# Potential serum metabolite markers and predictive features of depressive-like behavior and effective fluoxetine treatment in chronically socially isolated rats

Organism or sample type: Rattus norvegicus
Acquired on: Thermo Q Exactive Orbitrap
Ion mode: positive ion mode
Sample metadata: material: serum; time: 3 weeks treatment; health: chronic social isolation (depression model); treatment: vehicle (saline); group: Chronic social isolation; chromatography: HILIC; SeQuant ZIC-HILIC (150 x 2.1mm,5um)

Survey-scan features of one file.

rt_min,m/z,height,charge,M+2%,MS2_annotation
3.19,189.0462,3.2e6,1,29,C12H10Cl+
3.19,241.0933,2.8e6,-,-,
3.19,165.0099,2.6e6,1,35,
3.19,165.0462,2.5e6,-,-,
3.19,128.0618,2.2e6,1,7,
3.19,151.0305,1.7e6,1,25,C9H8Cl+
3.24,304.2989,3.6e7,1,-,C21H38N [M]+
3.24,238.0889,6.9e6,-,-,
3.24,238.0792,1.6e6,-,-,
3.29,264.0529,2.8e6,-,-,
3.29,95.0602,2.4e6,-,-,C5H7N2+
3.35,83.0602,8.2e7,-,-,
3.35,240.0786,7.1e6,-,-,
3.35,242.0749,2.2e6,-,-,
3.46,298.3459,5.2e6,-,-,C20H44N+
3.51,61.0398,5.6e8,1,-,
3.51,102.0661,8.8e7,1,-,
3.51,121.0718,1.7e7,-,-,C2H9N4O2+
3.51,62.0431,7.9e6,-,-,
3.51,62.0368,5.1e6,-,-,
3.56,61.0399,3.9e8,1,-,
3.61,224.0834,1.5e8,1,32,C12H15ClNO+
3.61,207.0568,4.0e7,1,31,C12H12ClO+
3.61,179.0619,1.1e7,1,29,C11H12Cl+
3.61,62.0432,2.3e6,-,-,
3.61,206.0727,1.7e6,1,34,
3.67,121.0281,2.0e6,-,-,
3.67,139.0499,1.9e6,-,-,C6H7N2O2+
3.72,286.3095,7.3e6,1,-,
3.72,314.3406,3.1e6,-,-,
3.78,258.2785,5.9e7,1,-,
3.83,221.1192,5.6e6,-,-,
3.89,221.1103,1.3e9,1,4,
3.89,230.2471,3.3e7,1,-,
3.89,222.1087,7.0e6,-,-,
3.89,477.1893,3.2e6,1,39,
3.89,254.0932,2.2e6,-,-,
3.89,441.2128,2.1e6,1,-,
3.94,504.2082,9.6e6,-,-,
3.94,221.1249,3.4e6,-,-,
3.94,221.0923,2.3e6,-,-,
3.99,133.0604,5.0e6,-,-,
3.99,130.1587,1.7e6,-,-,
4.05,83.0602,8.1e7,1,-,
4.10,238.0988,8.5e8,1,32,Ketamine; C13H16ClNO [M+H]+
4.10,207.0567,3.1e7,1,33,
4.10,125.0150,3.1e7,1,31,
4.10,166.0415,2.7e7,1,34,
4.10,179.0618,1.3e7,1,32,C11H12Cl+
4.10,220.0883,1.2e7,-,-,C13H15ClN+
4.10,239.0967,4.3e6,-,-,
4.10,222.0854,3.4e6,1,-,
4.10,163.0305,2.5e6,1,39,C10H8Cl+
4.10,152.0258,1.9e6,1,28,
4.10,189.0461,1.8e6,1,28,C12H10Cl+
4.10,165.0098,1.8e6,-,-,
4.10,241.0933,1.6e6,-,-,
4.16,219.0945,1.7e6,-,-,C12H15N2S+
4.21,330.3358,3.2e6,1,-,C20H44NO2+
4.32,83.0602,7.6e7,1,-,
4.32,302.3046,1.2e7,1,2,
4.32,346.3307,5.2e6,1,-,
4.38,253.1000,3.4e7,1,4,C12H17N2O2S+
4.38,61.0398,6.0e6,-,-,
4.38,81.0447,5.6e6,-,-,
4.43,318.2995,1.7e7,1,2,
4.43,61.0398,4.5e6,-,-,
4.43,362.3254,2.8e6,1,2,
4.49,274.2734,5.6e7,1,1,C16H36NO2+
4.60,61.0398,6.0e6,-,-,
4.60,290.2682,3.0e6,1,1,
4.60,230.2474,1.8e6,1,-,
4.66,134.0598,1.8e7,1,-,
4.66,246.2422,5.6e6,1,-,C14H32NO2+
4.71,237.1052,1.6e7,1,-,
4.83,139.0500,1.3e7,1,-,
4.83,100.0755,2.3e6,-,-,
4.88,262.2371,3.3e6,1,-,C14H32NO3+
4.88,240.1143,1.6e6,1,30,
4.94,84.0636,2.9e6,-,-,
4.94,136.0616,2.2e6,1,-,C5H6N5+
4.99,218.2111,7.9e6,1,-,
4.99,81.0447,5.2e6,-,-,
4.99,334.2368,3.2e6,1,2,C20H32NO3+
4.99,100.0755,2.3e6,-,-,
5.21,189.0867,3.6e6,1,1,C7H13N2O4+
5.21,61.0398,3.3e6,-,-,
5.21,130.0497,2.1e6,1,-,
5.21,229.1179,1.8e6,1,-,C10H17N2O4+
5.66,83.0603,6.0e7,1,-,
5.71,242.0112,2.4e6,1,4,C9H8NO5S+
5.71,448.3412,2.3e6,1,-,C27H46NO4+
5.77,83.0602,9.0e7,1,-,
5.77,426.3569,1.5e7,1,-,CAR 18:1; C25H47NO4 [M+H]+
5.77,163.0863,1.4e7,1,-,
5.77,428.3728,6.6e6,1,4,
5.77,144.9819,1.9e6,1,44,
5.82,424.3412,5.7e6,1,-,C25H46NO4+
5.82,328.1382,4.4e6,1,2,C15H22NO7+
5.93,400.3413,8.8e6,1,3,C23H46NO4+
5.99,253.1001,1.5e8,1,5,C12H17N2O2S+
6.04,95.0602,3.0e6,-,-,C5H7N2+
6.10,83.0603,9.1e7,-,-,
6.10,294.1539,1.6e7,1,2,
6.10,372.3098,4.5e6,1,-,CAR 14:0; C21H41NO4 [M+H]+
6.21,344.2785,2.7e6,1,-,
6.26,252.0780,3.6e7,1,32,
6.26,81.0447,7.2e6,-,-,
6.26,221.0360,2.6e6,1,28,C12H10ClO2+
6.26,104.1068,2.0e6,-,-,
6.32,83.0602,1.1e8,-,-,
6.37,81.0447,6.5e6,-,-,C4H5N2+
6.48,254.0935,4.0e7,-,-,C13H17ClNO2+
6.48,256.0906,1.3e7,1,1,
6.48,209.0724,6.6e6,1,32,C12H14ClO+
6.48,226.0988,5.8e6,1,29,C12H17ClNO+
6.48,314.2316,1.7e6,1,-,C17H32NO4+
6.54,238.0624,1.1e7,1,32,C12H13ClNO2+
6.54,193.0411,2.6e6,1,32,C11H10ClO+
6.59,83.0602,1.3e8,1,-,
6.65,240.0781,1.7e8,1,33,C12H15ClNO2+
6.65,195.0568,1.5e7,1,30,C11H12ClO+
6.65,177.0462,9.7e6,1,32,C11H10Cl+
6.65,166.0720,8.7e6,-,-,
6.65,205.0411,7.6e6,1,32,
6.65,223.0515,4.4e6,1,33,
6.65,151.0306,4.4e6,1,30,C9H8Cl+
6.65,166.0415,4.0e6,1,30,C9H9ClN+
6.65,125.0150,3.8e6,1,29,C7H6Cl+
6.65,222.0675,2.9e6,1,31,C12H13ClNO+
6.65,142.0774,2.5e6,1,3,
6.65,138.9943,2.0e6,1,29,
6.65,115.0541,1.9e6,1,-,
6.65,163.0305,1.8e6,1,30,C10H8Cl+
6.70,300.2887,5.3e6,1,-,
6.70,282.2782,2.6e6,-,-,
6.70,288.2160,1.7e6,-,-,
6.75,156.1380,4.6e6,-,-,
6.75,61.0398,4.3e6,-,-,
6.75,74.0599,3.4e6,1,-,
6.75,95.0602,2.4e6,-,-,C5H7N2+
6.81,81.0447,6.1e6,-,-,C4H5N2+
6.86,61.0398,3.9e6,-,-,
6.86,750.5413,1.8e6,1,-,
6.92,280.1383,3.7e6,1,-,C11H22NO7+
6.92,752.5566,1.7e6,1,-,
6.98,83.0602,1.7e8,1,-,
6.98,60.0446,2.0e6,-,-,
7.03,242.0935,1.1e7,1,32,C12H17ClNO2+
7.03,260.1849,2.4e6,1,-,
7.03,207.0568,1.7e6,1,32,C12H12ClO+
7.20,279.1697,2.0e6,-,-,
7.26,246.1695,5.0e7,1,1,
7.26,142.1225,6.5e6,1,-,C8H16NO+
7.26,267.1155,3.6e6,1,4,
7.31,116.1068,1.8e7,1,-,C6H14NO+
7.37,245.1854,2.1e6,1,-,C12H25N2O3+
7.42,104.1068,2.1e6,-,-,C5H14NO [M]+
7.48,84.0636,8.1e6,-,-,
7.48,100.0755,5.8e6,-,-,C5H10NO+
7.48,173.0918,3.1e6,1,2,
7.54,232.1539,1.0e8,1,1,C11H22NO4+
7.54,476.2762,2.6e6,1,4,
7.54,132.1017,2.4e6,-,-,
7.54,459.2496,2.2e6,1,3,C23H40O7P+
7.54,60.0446,2.2e6,-,-,
7.59,81.0447,5.6e6,-,-,C4H5N2+
7.59,258.1079,2.1e6,-,-,
7.64,61.0399,3.1e6,-,-,
7.70,202.1071,4.6e6,-,-,C9H16NO4+
7.70,86.0962,2.6e6,1,-,C5H12N+
7.70,269.0949,1.8e6,-,-,C12H17N2O3S+
7.75,204.0864,1.7e6,-,-,
7.81,226.0818,3.4e6,1,-,C9H12N3O4+
7.81,176.0738,2.8e6,-,-,C7H14NO2S+
7.86,466.3287,8.1e6,-,-,
7.92,83.0603,1.7e8,1,-,
7.92,438.2971,1.7e7,-,-,
7.92,462.2969,4.7e6,1,-,
7.92,186.0581,2.0e6,-,-,C8H12NO2S+
7.97,218.1385,2.6e8,1,1,C10H20NO4+
7.97,160.1330,8.1e6,1,-,C8H18NO2+
7.97,502.2918,7.5e6,1,-,
8.03,482.3235,3.9e7,1,4,
8.03,478.2920,1.4e7,1,-,C23H45NO7P+
8.03,480.3079,1.1e7,1,-,
8.03,229.1541,2.6e6,-,-,C11H21N2O3+
8.03,468.3078,1.6e6,-,-,LPE 17:0; C22H46NO7P [M+H]+
8.09,454.2922,2.8e7,1,4,LPE 16:0; C21H44NO7P [M+H]+
8.09,207.1126,1.1e7,-,-,C11H15N2O2+
8.14,83.0603,1.7e8,1,-,
8.14,173.1283,5.5e7,1,-,C8H17N2O2+
8.14,167.0925,9.7e6,-,-,C7H11N4O+
8.14,72.0807,7.4e6,-,-,
8.14,132.1017,3.5e6,-,-,C6H14NO2+
8.19,830.5679,1.8e7,-,-,
8.19,832.5803,4.8e6,-,-,
8.19,546.2815,3.0e6,-,-,C26H45NO9P+
8.26,810.6001,1.1e8,1,14,C46H85NO8P+
8.26,806.5685,3.9e7,1,-,C46H81NO8P+
